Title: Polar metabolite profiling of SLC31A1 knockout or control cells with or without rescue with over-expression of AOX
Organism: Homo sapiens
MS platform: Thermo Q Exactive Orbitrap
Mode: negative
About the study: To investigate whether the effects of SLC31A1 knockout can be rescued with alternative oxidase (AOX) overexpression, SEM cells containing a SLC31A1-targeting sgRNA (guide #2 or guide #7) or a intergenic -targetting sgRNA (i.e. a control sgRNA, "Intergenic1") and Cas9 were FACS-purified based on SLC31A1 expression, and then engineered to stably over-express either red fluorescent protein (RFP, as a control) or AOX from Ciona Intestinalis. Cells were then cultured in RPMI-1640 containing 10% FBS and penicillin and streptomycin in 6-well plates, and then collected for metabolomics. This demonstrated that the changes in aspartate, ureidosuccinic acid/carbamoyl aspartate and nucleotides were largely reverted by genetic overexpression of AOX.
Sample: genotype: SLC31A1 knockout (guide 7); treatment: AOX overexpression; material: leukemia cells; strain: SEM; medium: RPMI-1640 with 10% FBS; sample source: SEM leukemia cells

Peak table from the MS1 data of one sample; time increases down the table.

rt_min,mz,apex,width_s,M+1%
11.45,215.056,2.5e5,20,-
11.45,204.980,2.2e5,12,-
11.45,261.006,2.0e5,9,-
11.45,200.966,1.8e5,20,-
11.45,309.017,1.6e5,8,-
11.45,418.960,1.6e5,11,-
11.45,408.047,1.6e5,18,-
11.45,292.068,1.6e5,36,-
11.45,201.041,1.4e5,20,-
11.45,375.058,1.1e5,23,-
11.45,144.946,1.0e5,9,-
11.45,157.051,9.8e4,15,-
11.45,281.015,9.5e4,11,-
11.45,112.004,9.4e4,6,-
11.45,323.007,9.2e4,8,-
11.45,131.999,8.4e4,11,-
11.45,185.082,8.1e4,9,-
11.45,157.014,8.0e4,15,-
11.45,191.037,7.9e4,8,-
11.45,250.950,7.4e4,17,-
11.45,296.026,7.1e4,9,-
11.48,364.053,6.1e5,14,18
11.48,290.948,1.9e5,11,8
11.48,201.052,1.5e5,15,-
11.48,154.996,1.3e5,15,-
11.48,254.991,1.1e5,11,-
11.48,226.932,9.3e4,9,-
11.48,149.955,7.7e4,11,-
11.48,251.078,7.4e4,11,-
11.48,322.011,7.1e4,9,-
11.50,87.009,7.8e5,9,-
11.50,110.970,2.3e5,20,-
11.50,88.992,1.4e5,12,-
11.50,137.035,1.2e5,11,-
11.53,204.999,7.2e5,15,-
11.53,305.063,2.0e5,12,-
11.53,277.018,1.3e5,20,-
11.53,166.975,1.2e5,11,-
11.53,410.047,7.3e4,17,-
11.53,555.123,7.1e4,15,-
11.55,203.020,9.1e5,15,8
11.55,303.036,3.4e5,34,-
11.55,197.977,2.6e5,15,-
11.55,153.990,2.0e5,12,-
11.55,210.973,1.9e5,38,-
11.55,588.077,1.5e5,12,-
11.55,523.074,1.0e5,49,-
11.58,425.095,4.9e5,41,20
11.58,335.063,4.6e5,87,-
11.58,363.094,2.2e5,15,-
11.58,452.083,2.1e5,10,-
11.58,611.150,1.8e5,14,-
11.58,439.074,1.1e5,11,-
11.60,257.982,4.0e5,3,-
11.60,471.100,1.5e5,34,29
11.61,186.005,3.7e5,15,-
11.61,617.157,3.3e5,12,18
11.61,231.015,2.4e5,17,-
11.61,288.950,2.0e5,20,-
11.61,231.051,1.2e5,25,-
11.61,146.025,1.1e5,49,-
11.61,119.035,1.0e5,29,-
11.61,317.064,9.4e4,16,-
11.61,161.046,8.1e4,23,-
11.63,272.041,1.2e5,11,-
11.63,75.009,7.3e5,17,-
11.63,113.024,3.6e5,83,-
11.63,187.025,1.5e5,35,-
11.63,143.035,1.1e5,23,-
11.63,308.073,1.1e5,6,-
11.63,245.078,1.1e5,9,-
11.63,269.015,1.0e5,25,-
11.63,121.041,9.5e4,250,-
11.63,185.119,9.0e4,31,-
11.63,493.083,7.5e4,12,-
11.66,142.015,1.9e5,15,-
11.66,261.073,1.3e5,7,-
11.66,611.112,1.2e5,15,31
11.66,306.998,1.0e5,9,-
11.66,118.942,9.4e4,15,-
11.66,328.980,9.4e4,6,-
11.66,165.067,8.9e4,23,-
11.66,345.047,8.1e4,9,-
11.66,154.088,7.2e4,17,-
11.68,96.960,1.5e6,9,-
11.68,293.052,4.9e5,21,12
11.68,308.979,4.0e5,16,3
11.68,198.004,3.1e5,43,-
11.68,123.009,1.6e5,140,-
11.68,198.060,1.3e5,9,-
11.68,216.910,1.1e5,8,-
11.68,380.065,7.9e4,9,-
11.68,175.033,7.6e4,8,-
11.71,154.015,1.2e6,20,7
11.71,217.036,5.8e5,18,-
11.71,108.004,4.1e5,20,-
11.71,229.959,1.4e5,28,-
11.71,459.079,1.0e5,20,16
11.71,304.982,8.4e4,9,-
11.71,409.063,7.9e4,5,-
